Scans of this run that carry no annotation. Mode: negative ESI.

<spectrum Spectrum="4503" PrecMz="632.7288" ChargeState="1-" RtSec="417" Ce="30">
<mz_values>128.959 212.920 296.883 380.842</mz_values>
<intensity_values>999 87 161 12</intensity_values>
</spectrum>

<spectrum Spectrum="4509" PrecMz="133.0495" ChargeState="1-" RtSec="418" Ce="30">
<mz_values>71.013 133.050</mz_values>
<intensity_values>904 999</intensity_values>
</spectrum>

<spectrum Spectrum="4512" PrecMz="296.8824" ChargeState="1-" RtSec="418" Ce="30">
<mz_values>128.959 214.015</mz_values>
<intensity_values>999 66</intensity_values>
</spectrum>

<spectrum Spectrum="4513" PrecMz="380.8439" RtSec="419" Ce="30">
<mz_values>128.959</mz_values>
<intensity_values>999</intensity_values>
</spectrum>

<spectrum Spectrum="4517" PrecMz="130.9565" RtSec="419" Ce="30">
<mz_values>51.543 60.195 76.427</mz_values>
<intensity_values>924 873 999</intensity_values>
</spectrum>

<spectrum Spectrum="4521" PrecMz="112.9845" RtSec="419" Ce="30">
<mz_values>52.829 63.020 76.180</mz_values>
<intensity_values>876 972 999</intensity_values>
</spectrum>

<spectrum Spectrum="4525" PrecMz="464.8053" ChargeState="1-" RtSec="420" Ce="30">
<mz_values>128.959 212.775 212.921</mz_values>
<intensity_values>999 63 46</intensity_values>
</spectrum>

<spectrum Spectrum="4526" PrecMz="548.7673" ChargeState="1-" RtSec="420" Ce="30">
<mz_values>116.072 128.959 174.822 212.920 226.903 238.968 296.883</mz_values>
<intensity_values>16 999 13 33 15 15 84</intensity_values>
</spectrum>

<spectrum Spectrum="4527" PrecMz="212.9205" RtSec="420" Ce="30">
<mz_values>64.969 128.959 138.030 149.116</mz_values>
<intensity_values>76 999 50 48</intensity_values>
</spectrum>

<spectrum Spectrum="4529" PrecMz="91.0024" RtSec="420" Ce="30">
<mz_values>53.190 65.633 74.613 78.141</mz_values>
<intensity_values>900 869 943 999</intensity_values>
</spectrum>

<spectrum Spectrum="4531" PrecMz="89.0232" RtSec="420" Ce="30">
<mz_values>57.761 89.023</mz_values>
<intensity_values>232 999</intensity_values>
</spectrum>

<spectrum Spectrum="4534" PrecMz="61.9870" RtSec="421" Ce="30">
<mz_values>61.987</mz_values>
<intensity_values>999</intensity_values>
</spectrum>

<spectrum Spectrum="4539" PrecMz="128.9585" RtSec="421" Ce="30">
<mz_values>52.419 58.528 83.072 85.718</mz_values>
<intensity_values>725 668 999 704</intensity_values>
</spectrum>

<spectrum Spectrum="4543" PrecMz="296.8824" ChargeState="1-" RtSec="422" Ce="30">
<mz_values>128.958 214.018</mz_values>
<intensity_values>999 74</intensity_values>
</spectrum>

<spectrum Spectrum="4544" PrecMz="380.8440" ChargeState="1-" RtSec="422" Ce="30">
<mz_values>128.958 177.078 279.099 321.121</mz_values>
<intensity_values>999 11 14 52</intensity_values>
</spectrum>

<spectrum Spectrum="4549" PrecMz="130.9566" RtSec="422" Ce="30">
<mz_values>72.064 113.830 126.407</mz_values>
<intensity_values>999 877 905</intensity_values>
</spectrum>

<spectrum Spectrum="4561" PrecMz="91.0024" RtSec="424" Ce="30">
<mz_values>62.922 63.822 64.676 67.062</mz_values>
<intensity_values>940 800 999 898</intensity_values>
</spectrum>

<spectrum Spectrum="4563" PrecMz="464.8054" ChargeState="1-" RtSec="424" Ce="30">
<mz_values>83.562 128.959 212.921 220.690 391.027</mz_values>
<intensity_values>14 999 25 18 17</intensity_values>
</spectrum>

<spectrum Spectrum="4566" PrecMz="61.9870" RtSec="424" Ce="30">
<mz_values>61.987</mz_values>
<intensity_values>999</intensity_values>
</spectrum>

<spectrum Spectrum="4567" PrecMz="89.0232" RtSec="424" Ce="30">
<mz_values>54.261 59.013 71.012 89.023</mz_values>
<intensity_values>186 235 252 999</intensity_values>
</spectrum>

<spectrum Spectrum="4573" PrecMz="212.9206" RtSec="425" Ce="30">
<mz_values>64.969 128.959 149.116</mz_values>
<intensity_values>70 999 94</intensity_values>
</spectrum>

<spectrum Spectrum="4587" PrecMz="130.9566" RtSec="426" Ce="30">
<mz_values>57.088 57.513 88.521 94.947 97.538 105.401</mz_values>
<intensity_values>849 938 901 999 935 995</intensity_values>
</spectrum>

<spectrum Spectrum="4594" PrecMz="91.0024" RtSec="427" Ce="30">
<mz_values>57.908 64.971 66.117 78.405 88.122</mz_values>
<intensity_values>803 999 800 755 729</intensity_values>
</spectrum>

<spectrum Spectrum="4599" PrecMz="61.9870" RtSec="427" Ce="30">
<mz_values>61.987</mz_values>
<intensity_values>999</intensity_values>
</spectrum>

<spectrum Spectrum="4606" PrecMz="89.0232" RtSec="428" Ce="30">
<mz_values>59.013 71.013 78.977 89.023</mz_values>
<intensity_values>333 351 131 999</intensity_values>
</spectrum>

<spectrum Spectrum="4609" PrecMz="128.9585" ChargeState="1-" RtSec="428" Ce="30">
<mz_values>54.972 57.033 67.018 80.039 84.956 97.958</mz_values>
<intensity_values>501 540 999 478 481 597</intensity_values>
</spectrum>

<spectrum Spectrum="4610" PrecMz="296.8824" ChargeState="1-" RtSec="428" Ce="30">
<mz_values>72.024 80.101 128.958 196.028 215.147 237.051 273.922 288.973</mz_values>
<intensity_values>18 19 999 209 20 26 20 20</intensity_values>
</spectrum>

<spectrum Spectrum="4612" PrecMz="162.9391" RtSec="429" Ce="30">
<mz_values>61.987</mz_values>
<intensity_values>999</intensity_values>
</spectrum>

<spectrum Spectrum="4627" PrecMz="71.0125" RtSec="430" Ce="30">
<mz_values>51.823 68.012 71.013</mz_values>
<intensity_values>43 51 999</intensity_values>
</spectrum>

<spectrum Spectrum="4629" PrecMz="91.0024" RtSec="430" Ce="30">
<mz_values>50.075 53.148 72.805</mz_values>
<intensity_values>974 790 999</intensity_values>
</spectrum>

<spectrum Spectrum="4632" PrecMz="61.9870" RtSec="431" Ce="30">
<mz_values>61.987</mz_values>
<intensity_values>999</intensity_values>
</spectrum>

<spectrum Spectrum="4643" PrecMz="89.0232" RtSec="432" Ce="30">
<mz_values>59.013 71.012 78.087 89.023</mz_values>
<intensity_values>999 181 71 659</intensity_values>
</spectrum>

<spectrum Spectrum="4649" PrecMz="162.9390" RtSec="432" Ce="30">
<mz_values>61.987 101.023 119.034</mz_values>
<intensity_values>999 12 25</intensity_values>
</spectrum>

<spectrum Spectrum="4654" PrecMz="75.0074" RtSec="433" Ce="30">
<mz_values>69.534 70.666 72.992 75.008</mz_values>
<intensity_values>17 17 41 999</intensity_values>
</spectrum>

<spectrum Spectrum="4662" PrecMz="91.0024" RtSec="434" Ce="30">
<mz_values>76.961</mz_values>
<intensity_values>999</intensity_values>
</spectrum>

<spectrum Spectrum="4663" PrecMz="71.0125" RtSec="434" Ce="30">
<mz_values>51.334 71.013</mz_values>
<intensity_values>37 999</intensity_values>
</spectrum>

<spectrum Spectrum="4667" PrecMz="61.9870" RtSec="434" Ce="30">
<mz_values>61.987</mz_values>
<intensity_values>999</intensity_values>
</spectrum>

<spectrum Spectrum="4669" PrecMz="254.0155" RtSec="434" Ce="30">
<mz_values>61.987 62.591 78.056 126.394 214.730 243.750</mz_values>
<intensity_values>999 11 13 10 72 14</intensity_values>
</spectrum>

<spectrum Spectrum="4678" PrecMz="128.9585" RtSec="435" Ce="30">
<mz_values>52.362 54.149 57.033 62.435 67.018 67.363 68.307 103.676 105.806 114.720</mz_values>
<intensity_values>209 192 264 212 999 217 185 232 215 273</intensity_values>
</spectrum>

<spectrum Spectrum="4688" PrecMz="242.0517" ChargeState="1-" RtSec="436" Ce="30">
<mz_values>61.987</mz_values>
<intensity_values>999</intensity_values>
</spectrum>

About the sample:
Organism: Arabidopsis thaliana
Instrument: Thermo Q Exactive HF hybrid Orbitrap
Material: plant tissue
Method: HILIC amide, negative mode
Title: Arabidopsis Nit1 knockout metabolomics
